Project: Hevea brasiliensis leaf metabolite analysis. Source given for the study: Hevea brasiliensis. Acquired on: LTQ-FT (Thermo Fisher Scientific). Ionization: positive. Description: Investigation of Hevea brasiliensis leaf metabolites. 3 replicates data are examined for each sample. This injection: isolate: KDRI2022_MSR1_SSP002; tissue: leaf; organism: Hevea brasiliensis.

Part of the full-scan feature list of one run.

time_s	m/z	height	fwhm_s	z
1903	415.198	7.6e3	20	-
1903	377.032	7.5e3	235	-
1903	379.029	6.6e3	269	-
1903	821.893	4.9e3	48	-
1903	415.449	3.8e3	11	-
1903	405.454	3.7e3	46	-
1903	381.030	3.4e3	7	-
1903	304.636	3.2e3	26	-
1903	203.096	3.2e3	13	-
1903	376.022	2.9e3	58	-
1903	310.994	2.9e3	13	-
1903	1118.640	2.8e3	42	-
1905	249.206	7.6e3	22	-
1905	822.410	7.2e3	26	-
1907	501.231	7.6e3	7	-
1907	405.458	5.9e3	31	-
1909	379.039	2.3e4	14	-
1909	487.069	2.3e4	12	1
1909	595.166	2.2e4	8	1
1909	617.148	1.2e4	10	-
1909	555.072	1.1e4	12	-
1909	487.094	7.5e3	12	-
1909	243.538	5.6e3	8	-
1909	378.045	4.6e3	18	-
1910	951.182	1.6e4	8	1
1910	549.055	1.4e4	12	-
1910	484.076	1.4e4	8	-
1910	303.050	9.1e3	10	-
1910	243.543	8.0e3	8	-
1910	491.336	7.4e3	27	-
1910	1073.376	7.3e3	10	-
1910	309.004	6.9e3	50	-
1910	293.049	5.7e3	10	-
1910	232.548	5.0e3	7	-
1910	951.159	4.0e3	8	-
1912	487.079	2.1e4	14	-
1912	293.053	5.0e3	18	-
1912	951.122	2.9e3	8	-
1913	243.544	5.7e3	10	-
1915	559.179	3.7e3	17	-
